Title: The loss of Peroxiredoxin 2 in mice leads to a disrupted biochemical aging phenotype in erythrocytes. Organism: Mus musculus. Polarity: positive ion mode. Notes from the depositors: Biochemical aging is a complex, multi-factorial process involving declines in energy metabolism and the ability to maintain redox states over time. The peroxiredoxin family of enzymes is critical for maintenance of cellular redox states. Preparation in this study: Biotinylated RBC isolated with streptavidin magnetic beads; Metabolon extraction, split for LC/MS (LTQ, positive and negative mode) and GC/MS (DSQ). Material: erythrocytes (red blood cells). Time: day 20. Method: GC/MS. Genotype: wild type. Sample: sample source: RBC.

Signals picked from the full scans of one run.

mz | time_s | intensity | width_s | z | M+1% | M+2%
317.3 | 573 | 7.4e5 | 1 | - | - | -
216.2 | 573 | 5.9e5 | 2 | - | - | -
156.1 | 573 | 5.9e5 | 1 | 1 | 14 | 10
146.5 | 573 | 5.9e5 | 2 | - | - | -
155.2 | 573 | 4.0e5 | 2 | - | - | -
131.0 | 573 | 3.6e5 | 1 | - | - | -
229.2 | 573 | 3.1e5 | 1 | 1 | 25 | 12
318.3 | 573 | 2.8e5 | 2 | - | - | -
73.0 | 574 | 5.1e6 | 1 | 1 | 11 | 15
147.1 | 574 | 2.6e6 | 1 | 1 | 18 | 10
203.2 | 574 | 1.9e6 | 1 | 1 | 20 | 14
228.2 | 574 | 9.1e5 | 1 | - | - | -
128.1 | 574 | 6.5e5 | 1 | - | - | -
72.1 | 574 | 4.9e5 | 1 | - | - | -
126.1 | 574 | 4.5e5 | 1 | - | - | -
226.3 | 574 | 3.7e5 | 2 | - | - | -
188.2 | 574 | 3.5e5 | 1 | - | - | -
139.1 | 574 | 2.8e5 | 1 | - | - | -
270.3 | 583 | 6.1e5 | 2 | - | - | -
73.0 | 583 | 1.6e7 | 1 | 1 | 13 | -
117.0 | 583 | 1.1e7 | 1 | 1 | 12 | 5
75.0 | 583 | 9.9e6 | 1 | 1 | 6 | 5
271.3 | 583 | 9.2e6 | 1 | 1 | 23 | 6
129.1 | 583 | 4.3e6 | 1 | 1 | 18 | -
132.1 | 583 | 3.0e6 | 1 | 1 | 18 | 8
55.1 | 583 | 2.5e6 | 1 | - | - | -
145.1 | 583 | 2.4e6 | 1 | 1 | 17 | -
131.1 | 583 | 1.8e6 | 1 | - | - | -
116.1 | 583 | 1.4e6 | 1 | - | - | -
69.1 | 583 | 1.1e6 | 1 | - | - | -
71.9 | 583 | 9.6e5 | 1 | - | - | -
57.1 | 583 | 6.8e5 | 1 | - | - | -
201.2 | 583 | 5.3e5 | 1 | 1 | 24 | 5
56.1 | 583 | 4.9e5 | 1 | - | - | -
71.1 | 583 | 4.9e5 | 2 | - | - | -
227.3 | 583 | 4.5e5 | 1 | 1 | 20 | 29
61.0 | 583 | 4.3e5 | 2 | - | - | -
59.1 | 583 | 3.9e5 | 1 | - | - | -
70.1 | 583 | 3.9e5 | 1 | - | - | -
81.1 | 583 | 3.8e5 | 1 | - | - | -
115.2 | 583 | 3.8e5 | 1 | - | - | -
97.1 | 583 | 3.7e5 | 1 | - | - | -
187.2 | 583 | 3.5e5 | 1 | 1 | 15 | -
95.0 | 583 | 3.4e5 | 2 | - | - | -
243.3 | 583 | 2.9e5 | 1 | 1 | 18 | -
144.1 | 583 | 2.9e5 | 1 | - | - | -
67.1 | 583 | 4.6e5 | 1 | - | - | -
299.1 | 584 | 7.0e5 | 1 | 1 | 27 | 12
357.2 | 584 | 4.1e5 | 1 | 1 | 18 | 14
253.1 | 590 | 5.2e5 | 1 | - | - | -
331.1 | 590 | 3.2e5 | 1 | 1 | 26 | 20
156.1 | 590 | 1.0e6 | 1 | 1 | 11 | 14
75.0 | 590 | 4.5e5 | 2 | - | - | -
73.1 | 590 | 1.5e6 | 1 | - | - | -
155.2 | 590 | 5.4e5 | 1 | - | - | -
299.1 | 601 | 1.6e6 | 1 | - | - | -
217.2 | 601 | 1.4e6 | 2 | - | - | -
357.2 | 601 | 9.7e5 | 1 | 1 | 27 | 13
211.1 | 601 | 8.3e5 | 1 | - | - | -
387.2 | 601 | 5.5e5 | 1 | 1 | 20 | 18
225.1 | 601 | 4.7e5 | 2 | - | - | -
315.1 | 601 | 4.1e5 | 1 | - | - | -
99.1 | 601 | 3.8e5 | 2 | - | - | -
146.1 | 601 | 3.0e5 | 2 | - | - | -
73.0 | 602 | 2.2e7 | 1 | 1 | 9 | 8
218.1 | 602 | 2.1e7 | 1 | 1 | 19 | 8
226.1 | 602 | 1.0e7 | 1 | 1 | 21 | -
147.1 | 602 | 4.0e6 | 2 | 1 | 15 | 8
228.1 | 602 | 3.0e6 | 1 | 1 | 24 | 5
100.1 | 602 | 2.3e6 | 1 | - | - | -
300.2 | 602 | 1.4e6 | 1 | - | - | -
125.1 | 602 | 8.2e5 | 1 | 1 | 16 | -
133.0 | 602 | 7.6e5 | 1 | - | - | -
216.1 | 602 | 6.1e5 | 2 | - | - | -
101.1 | 602 | 6.0e5 | 1 | - | - | -
59.1 | 602 | 5.4e5 | 2 | - | - | -
301.2 | 602 | 4.7e5 | 1 | - | - | -
302.1 | 602 | 4.3e5 | 1 | - | - | -
131.0 | 602 | 4.3e5 | 1 | - | - | -
103.0 | 602 | 3.4e5 | 1 | 1 | 15 | 15
224.0 | 602 | 3.2e5 | 2 | - | - | -
71.2 | 602 | 2.9e5 | 2 | - | - | -
89.1 | 602 | 2.9e5 | 1 | - | - | -
72.0 | 602 | 1.2e6 | 1 | - | - | -
132.0 | 602 | 4.9e5 | 2 | - | - | -
130.0 | 602 | 4.7e5 | 1 | - | - | -
117.1 | 602 | 3.0e5 | 1 | - | - | -
257.3 | 606 | 3.0e5 | 1 | 1 | 20 | 10
73.1 | 607 | 8.3e5 | 2 | - | - | -
142.2 | 607 | 4.1e5 | 1 | 1 | 19 | 16
73.0 | 631 | 1.6e6 | 1 | 1 | 11 | -
204.2 | 633 | 2.2e6 | 1 | 1 | 21 | 9
73.0 | 633 | 1.7e6 | 1 | 1 | 11 | -
147.1 | 633 | 7.2e5 | 2 | 1 | 17 | -
191.1 | 633 | 6.5e5 | 1 | 1 | 22 | 14
217.2 | 633 | 4.4e5 | 2 | - | - | -
203.4 | 633 | 3.0e5 | 1 | - | - | -
246.3 | 636 | 5.8e5 | 1 | 1 | 25 | -
92.1 | 636 | 3.7e6 | 1 | 1 | 8 | 2
91.1 | 636 | 2.7e6 | 1 | - | - | -
57.1 | 636 | 4.0e5 | 1 | - | - | -
73.1 | 644 | 2.1e6 | 1 | 1 | 13 | 13
156.2 | 644 | 5.7e5 | 1 | 1 | 15 | 10
147.1 | 644 | 4.8e5 | 2 | - | - | -
318.3 | 644 | 4.0e5 | 1 | 1 | 32 | 9
128.1 | 644 | 3.3e5 | 1 | - | - | -
317.2 | 644 | 9.6e5 | 1 | - | - | -
72.4 | 644 | 3.5e5 | 2 | - | - | -
230.2 | 644 | 3.2e5 | 1 | 1 | 26 | -
147.1 | 659 | 1.1e6 | 1 | 1 | 13 | -
217.1 | 659 | 6.5e5 | 1 | - | - | -
206.3 | 659 | 4.6e5 | 1 | - | - | -
203.1 | 659 | 3.6e5 | 1 | - | - | -
204.2 | 659 | 4.0e6 | 1 | - | - | -
73.0 | 659 | 2.9e6 | 1 | 1 | 11 | 10
191.2 | 659 | 1.3e6 | 1 | 1 | 15 | 10
205.2 | 659 | 1.1e6 | 1 | - | - | -
189.1 | 659 | 3.0e5 | 1 | - | - | -
313.3 | 681 | 1.9e6 | 1 | 1 | 29 | 10
74.1 | 681 | 4.3e5 | 1 | - | - | -
73.0 | 681 | 2.9e6 | 1 | - | - | -
75.0 | 681 | 1.9e6 | 1 | 1 | 9 | 9
117.1 | 681 | 1.9e6 | 1 | 1 | 15 | 4
129.0 | 681 | 9.9e5 | 1 | - | - | -
145.1 | 681 | 7.5e5 | 1 | - | - | -
132.1 | 681 | 6.3e5 | 1 | - | - | -
116.3 | 681 | 5.3e5 | 1 | - | - | -
55.1 | 681 | 4.7e5 | 1 | - | - | -
72.1 | 681 | 4.2e5 | 1 | - | - | -
131.2 | 681 | 4.1e5 | 1 | - | - | -
305.2 | 692 | 4.1e5 | 1 | 1 | 22 | -
217.2 | 692 | 3.5e5 | 1 | 1 | 26 | -
73.0 | 694 | 7.4e5 | 3 | - | - | -
204.2 | 694 | 5.2e5 | 1 | - | - | -
147.1 | 694 | 4.9e5 | 3 | - | - | -
92.1 | 697 | 4.9e6 | 1 | 1 | 9 | 1
91.1 | 697 | 3.6e6 | 1 | - | - | -
274.4 | 697 | 7.6e5 | 1 | 1 | 26 | 4
57.1 | 697 | 5.5e5 | 1 | 1 | 6 | 11
133.1 | 697 | 5.0e5 | 1 | - | - | -
105.0 | 697 | 4.3e5 | 1 | - | - | -
71.0 | 697 | 3.4e5 | 1 | - | - | -
55.2 | 697 | 2.9e5 | 1 | - | - | -
73.0 | 697 | 7.3e5 | 2 | - | - | -
299.2 | 715 | 9.6e5 | 1 | 1 | 26 | 19
297.1 | 715 | 5.1e5 | 1 | 1 | 27 | -
211.1 | 715 | 5.0e5 | 1 | 1 | 19 | 10
73.1 | 716 | 9.9e5 | 1 | - | - | -
299.2 | 720 | 4.2e5 | 2 | 1 | 30 | 18
211.1 | 720 | 3.2e5 | 1 | 1 | 17 | 16
72.3 | 720 | 3.2e5 | 1 | - | - | -
227.1 | 720 | 2.9e5 | 1 | 1 | 14 | -
73.0 | 721 | 1.6e6 | 1 | 1 | 12 | -
147.1 | 721 | 6.6e5 | 2 | 1 | 13 | 12
298.8 | 721 | 3.3e5 | 1 | - | - | -
75.0 | 723 | 1.0e6 | 1 | 1 | 7 | -
117.1 | 723 | 5.6e5 | 1 | 1 | 12 | -
55.1 | 723 | 4.0e5 | 1 | - | - | -
129.1 | 723 | 4.0e5 | 1 | - | - | -
339.4 | 723 | 3.6e5 | 1 | 1 | 31 | 9
73.0 | 729 | 2.6e6 | 1 | 1 | 10 | -
117.0 | 729 | 1.8e6 | 1 | 1 | 9 | 9
75.0 | 729 | 1.4e6 | 1 | 1 | 7 | 9
341.3 | 729 | 1.1e6 | 1 | 1 | 29 | 6
129.1 | 729 | 8.7e5 | 1 | 1 | 16 | -
132.1 | 729 | 6.3e5 | 1 | - | - | -
145.1 | 729 | 5.6e5 | 1 | 1 | 19 | -
131.1 | 729 | 2.9e5 | 1 | - | - | -
128.8 | 729 | 5.0e5 | 2 | - | - | -
55.1 | 729 | 4.6e5 | 1 | - | - | -
92.1 | 744 | 3.9e6 | 1 | 1 | 10 | 3
91.1 | 744 | 3.0e6 | 1 | - | - | -
302.4 | 744 | 8.6e5 | 1 | 1 | 26 | 5
133.1 | 744 | 4.7e5 | 1 | - | - | -
55.1 | 744 | 3.4e5 | 1 | - | - | -
105.1 | 744 | 3.2e5 | 1 | - | - | -
57.1 | 745 | 5.9e5 | 1 | 1 | 5 | -
104.1 | 745 | 3.6e5 | 1 | - | - | -
149.1 | 754 | 1.3e6 | 1 | 1 | 15 | 4
91.1 | 754 | 7.7e5 | 2 | 1 | 7 | -
299.2 | 754 | 4.6e5 | 1 | 1 | 22 | 15
148.2 | 754 | 2.8e5 | 1 | - | - | -
73.1 | 754 | 1.2e6 | 3 | - | - | -
204.2 | 754 | 5.5e5 | 1 | - | - | -
75.1 | 755 | 7.0e5 | 2 | - | - | -
79.1 | 755 | 4.4e5 | 1 | - | - | -
67.1 | 755 | 3.4e5 | 1 | - | - | -
117.0 | 755 | 3.3e5 | 1 | - | - | -
93.1 | 755 | 3.0e5 | 2 | - | - | -
80.1 | 755 | 3.0e5 | 1 | - | - | -
57.1 | 761 | 5.1e5 | 1 | 1 | 5 | -
56.1 | 761 | 3.6e5 | 1 | - | - | -
72.5 | 762 | 3.4e5 | 2 | - | - | -
92.1 | 784 | 4.7e6 | 1 | 1 | 10 | 2
91.1 | 784 | 2.9e6 | 1 | - | - | -
330.3 | 784 | 6.9e5 | 1 | 1 | 22 | -
57.1 | 784 | 6.2e5 | 1 | - | - | -
133.2 | 784 | 5.5e5 | 1 | 1 | 16 | -
55.1 | 784 | 3.7e5 | 1 | - | - | -
71.1 | 784 | 3.0e5 | 1 | - | - | -
105.2 | 784 | 2.9e5 | 1 | - | - | -
73.1 | 802 | 9.6e5 | 3 | - | - | -
206.6 | 834 | 3.4e5 | 3 | - | - | -
206.4 | 857 | 3.2e5 | 3 | - | - | -
206.3 | 864 | 2.9e5 | 3 | - | - | -
206.4 | 870 | 3.2e5 | 6 | - | - | -
119.1 | 879 | 3.5e5 | 1 | - | - | -
133.1 | 879 | 6.3e5 | 1 | - | - | -
134.1 | 879 | 2.8e5 | 1 | - | - | -
333.4 | 882 | 3.0e6 | 1 | 1 | 22 | 6
374.5 | 882 | 1.9e6 | 1 | 1 | 30 | 6
359.4 | 882 | 1.7e6 | 1 | 1 | 30 | 9
373.4 | 882 | 1.7e6 | 1 | - | - | -
151.2 | 882 | 1.3e6 | 2 | - | - | -
124.1 | 882 | 1.1e6 | 2 | - | - | -
150.2 | 882 | 9.2e5 | 2 | - | - | -
152.2 | 882 | 7.1e5 | 2 | - | - | -
126.2 | 882 | 6.9e5 | 2 | - | - | -
221.2 | 882 | 5.8e5 | 2 | - | - | -
449.5 | 882 | 4.0e5 | 2 | 1 | 29 | 14
464.4 | 882 | 3.8e5 | 1 | 1 | 39 | 12
372.5 | 882 | 3.4e5 | 2 | - | - | -
235.2 | 882 | 3.0e5 | 2 | 1 | 26 | -
76.1 | 883 | 1.4e6 | 2 | - | - | -
125.1 | 883 | 1.3e6 | 2 | - | - | -
165.2 | 883 | 1.1e6 | 2 | - | - | -
164.2 | 883 | 8.1e5 | 2 | - | - | -
332.3 | 883 | 8.0e5 | 2 | - | - | -
113.1 | 883 | 7.9e5 | 2 | - | - | -
261.3 | 883 | 7.7e5 | 2 | 1 | 29 | 16
166.2 | 883 | 6.1e5 | 2 | - | - | -
153.2 | 883 | 5.6e5 | 2 | - | - | -
99.1 | 883 | 5.3e5 | 2 | - | - | -
167.2 | 883 | 5.1e5 | 2 | - | - | -
139.2 | 883 | 5.0e5 | 2 | - | - | -
358.4 | 883 | 4.7e5 | 2 | - | - | -
112.2 | 883 | 4.4e5 | 2 | - | - | -
138.2 | 883 | 4.3e5 | 2 | - | - | -
98.1 | 883 | 3.7e5 | 2 | - | - | -
178.2 | 883 | 3.0e5 | 2 | - | - | -
368.4 | 883 | 9.1e6 | 1 | 1 | 28 | 5
247.3 | 883 | 3.3e6 | 2 | 1 | 27 | 7
458.4 | 883 | 2.6e6 | 1 | 1 | 41 | 11
72.2 | 883 | 2.0e6 | 2 | - | - | -
275.3 | 883 | 1.8e6 | 2 | 1 | 22 | 5
118.1 | 883 | 1.7e6 | 1 | - | - | -
443.4 | 883 | 1.5e6 | 1 | 1 | 34 | 9
219.3 | 883 | 1.4e6 | 2 | - | - | -
158.2 | 883 | 1.3e6 | 1 | - | - | -
193.2 | 883 | 1.2e6 | 2 | - | - | -
80.1 | 883 | 1.0e6 | 1 | - | - | -
191.2 | 883 | 1.0e6 | 2 | - | - | -
206.3 | 883 | 8.7e5 | 2 | - | - | -
274.3 | 883 | 8.5e5 | 2 | - | - | -
169.2 | 883 | 7.9e5 | 1 | - | - | -
136.2 | 883 | 7.7e5 | 2 | - | - | -
104.1 | 883 | 7.0e5 | 2 | - | - | -
260.3 | 883 | 6.9e5 | 2 | - | - | -
218.3 | 883 | 6.8e5 | 2 | - | - | -
78.1 | 883 | 6.6e5 | 2 | - | - | -
179.2 | 883 | 6.5e5 | 2 | - | - | -
340.4 | 883 | 6.0e5 | 1 | - | - | -
325.1 | 883 | 5.8e5 | 2 | - | - | -
176.2 | 883 | 5.3e5 | 2 | - | - | -
186.2 | 883 | 5.2e5 | 1 | - | - | -
209.2 | 883 | 5.0e5 | 2 | - | - | -
366.4 | 883 | 4.7e5 | 1 | - | - | -
220.3 | 883 | 4.7e5 | 2 | - | - | -
84.1 | 883 | 4.4e5 | 2 | - | - | -
231.3 | 883 | 4.2e5 | 2 | - | - | -
283.2 | 883 | 4.0e5 | 2 | - | - | -
66.3 | 883 | 3.9e5 | 1 | - | - | -
456.5 | 883 | 3.7e5 | 1 | - | - | -
232.3 | 883 | 3.5e5 | 1 | - | - | -
211.2 | 883 | 3.5e5 | 1 | - | - | -
194.2 | 883 | 3.2e5 | 2 | - | - | -
180.2 | 883 | 2.9e5 | 2 | - | - | -
314.4 | 883 | 2.9e5 | 2 | - | - | -
129.0 | 884 | 3.1e7 | 1 | 1 | 18 | 19
329.4 | 884 | 1.8e7 | 1 | 1 | 24 | 3
73.0 | 884 | 1.8e7 | 1 | 1 | 12 | -
75.0 | 884 | 1.2e7 | 1 | - | - | -
95.1 | 884 | 8.6e6 | 1 | 1 | 14 | 27
119.1 | 884 | 8.5e6 | 1 | - | - | -
121.1 | 884 | 8.3e6 | 1 | 1 | 17 | -
57.1 | 884 | 8.0e6 | 1 | 1 | 6 | 7
81.1 | 884 | 7.7e6 | 1 | 1 | 11 | -
145.1 | 884 | 7.4e6 | 1 | - | - | -
55.1 | 884 | 6.8e6 | 1 | - | - | -
107.1 | 884 | 6.6e6 | 1 | - | - | -
353.3 | 884 | 6.2e6 | 2 | 1 | 32 | 7
328.4 | 884 | 6.0e6 | 1 | - | - | -
69.1 | 884 | 6.0e6 | 1 | - | - | -
105.1 | 884 | 5.7e6 | 1 | - | - | -
133.1 | 884 | 5.4e6 | 1 | - | - | -
71.1 | 884 | 5.4e6 | 1 | - | - | -
93.1 | 884 | 5.2e6 | 1 | - | - | -
120.1 | 884 | 4.9e6 | 1 | - | - | -
147.2 | 884 | 4.7e6 | 1 | - | - | -
79.1 | 884 | 4.6e6 | 1 | - | - | -
91.1 | 884 | 4.6e6 | 1 | - | - | -
159.2 | 884 | 4.5e6 | 1 | - | - | -
109.1 | 884 | 4.4e6 | 1 | - | - | -
67.1 | 884 | 4.1e6 | 1 | - | - | -
143.1 | 884 | 3.9e6 | 1 | - | - | -
135.1 | 884 | 3.9e6 | 1 | - | - | -
255.3 | 884 | 3.7e6 | 1 | 1 | 21 | 6
161.2 | 884 | 3.4e6 | 1 | - | - | -
117.1 | 884 | 3.4e6 | 1 | - | - | -
213.2 | 884 | 3.3e6 | 1 | - | - | -
160.2 | 884 | 3.2e6 | 1 | - | - | -
83.1 | 884 | 2.9e6 | 1 | - | - | -
123.1 | 884 | 2.7e6 | 2 | - | - | -
146.2 | 884 | 2.5e6 | 1 | - | - | -
127.9 | 884 | 2.5e6 | 1 | - | - | -
149.2 | 884 | 2.4e6 | 2 | - | - | -
163.2 | 884 | 2.3e6 | 2 | - | - | -
327.4 | 884 | 2.3e6 | 2 | - | - | -
144.2 | 884 | 2.3e6 | 1 | - | - | -
217.3 | 884 | 2.2e6 | 1 | - | - | -
132.1 | 884 | 2.1e6 | 2 | - | - | -
173.2 | 884 | 2.0e6 | 1 | - | - | -
203.2 | 884 | 1.9e6 | 1 | - | - | -
199.2 | 884 | 1.8e6 | 1 | - | - | -
106.1 | 884 | 1.8e6 | 1 | - | - | -
94.2 | 884 | 1.8e6 | 2 | - | - | -
157.2 | 884 | 1.8e6 | 1 | - | - | -
111.1 | 884 | 1.8e6 | 2 | - | - | -
148.2 | 884 | 1.7e6 | 2 | - | - | -
77.0 | 884 | 1.7e6 | 1 | - | - | -
367.3 | 884 | 1.6e6 | 2 | - | - | -
215.3 | 884 | 1.6e6 | 1 | - | - | -
201.2 | 884 | 1.6e6 | 1 | - | - | -
134.2 | 884 | 1.6e6 | 2 | - | - | -
108.2 | 884 | 1.6e6 | 2 | - | - | -
175.2 | 884 | 1.5e6 | 1 | - | - | -
155.1 | 884 | 1.5e6 | 1 | - | - | -
326.3 | 884 | 1.4e6 | 1 | - | - | -
246.3 | 884 | 1.4e6 | 1 | - | - | -
233.2 | 884 | 1.4e6 | 2 | 1 | 24 | -
92.1 | 884 | 1.3e6 | 1 | - | - | -
56.2 | 884 | 1.3e6 | 2 | - | - | -
177.2 | 884 | 1.3e6 | 1 | - | - | -
301.3 | 884 | 1.3e6 | 1 | 1 | 29 | 13
185.2 | 884 | 1.3e6 | 1 | - | - | -
189.2 | 884 | 1.3e6 | 1 | - | - | -
171.2 | 884 | 1.2e6 | 1 | - | - | -
127.1 | 884 | 1.2e6 | 2 | - | - | -
214.3 | 884 | 1.2e6 | 1 | - | - | -
162.2 | 884 | 1.2e6 | 2 | - | - | -
205.3 | 884 | 1.2e6 | 2 | - | - | -
137.2 | 884 | 1.1e6 | 2 | - | - | -
142.2 | 884 | 1.1e6 | 1 | - | - | -
245.3 | 884 | 1.1e6 | 1 | - | - | -
115.1 | 884 | 1.0e6 | 2 | - | - | -
70.2 | 884 | 1.0e6 | 2 | - | - | -
187.2 | 884 | 9.9e5 | 1 | - | - | -
141.2 | 884 | 9.4e5 | 1 | - | - | -
116.1 | 884 | 9.4e5 | 1 | - | - | -
172.2 | 884 | 9.2e5 | 1 | - | - | -
174.2 | 884 | 9.1e5 | 1 | - | - | -
259.3 | 884 | 8.7e5 | 1 | - | - | -
229.3 | 884 | 8.3e5 | 1 | 1 | 14 | -
156.2 | 884 | 8.0e5 | 1 | - | - | -
227.2 | 884 | 7.8e5 | 1 | - | - | -
110.1 | 884 | 7.8e5 | 2 | - | - | -
228.2 | 884 | 7.8e5 | 1 | - | - | -
200.3 | 884 | 7.7e5 | 1 | - | - | -
204.3 | 884 | 7.7e5 | 2 | - | - | -
197.2 | 884 | 7.6e5 | 1 | - | - | -
352.4 | 884 | 7.6e5 | 1 | - | - | -
273.3 | 884 | 7.6e5 | 1 | - | - | -
85.1 | 884 | 7.4e5 | 2 | - | - | -
68.2 | 884 | 6.5e5 | 2 | - | - | -
101.1 | 884 | 6.5e5 | 1 | - | - | -
103.1 | 884 | 6.4e5 | 1 | - | - | -
178.9 | 884 | 6.3e5 | 2 | - | - | -
196.2 | 884 | 6.1e5 | 1 | - | - | -
241.3 | 884 | 6.1e5 | 1 | 1 | 26 | -
181.2 | 884 | 6.0e5 | 2 | - | - | -
89.1 | 884 | 5.6e5 | 1 | - | - | -
188.2 | 884 | 5.6e5 | 2 | - | - | -
53.1 | 884 | 5.6e5 | 1 | - | - | -
254.3 | 884 | 5.5e5 | 1 | - | - | -
216.3 | 884 | 5.4e5 | 2 | - | - | -
195.2 | 884 | 5.3e5 | 1 | - | - | -
212.3 | 884 | 5.0e5 | 1 | - | - | -
198.1 | 884 | 4.9e5 | 1 | - | - | -
202.3 | 884 | 4.8e5 | 2 | - | - | -
61.1 | 884 | 4.8e5 | 1 | - | - | -
457.5 | 884 | 4.8e5 | 2 | - | - | -
190.3 | 884 | 4.7e5 | 2 | - | - | -
192.3 | 884 | 4.5e5 | 2 | - | - | -
170.2 | 884 | 4.3e5 | 2 | - | - | -
183.2 | 884 | 4.3e5 | 1 | - | - | -
313.3 | 884 | 4.3e5 | 1 | - | - | -
351.5 | 884 | 4.2e5 | 2 | - | - | -
154.2 | 884 | 4.1e5 | 2 | - | - | -
182.2 | 884 | 4.1e5 | 1 | - | - | -
90.1 | 884 | 4.0e5 | 1 | - | - | -
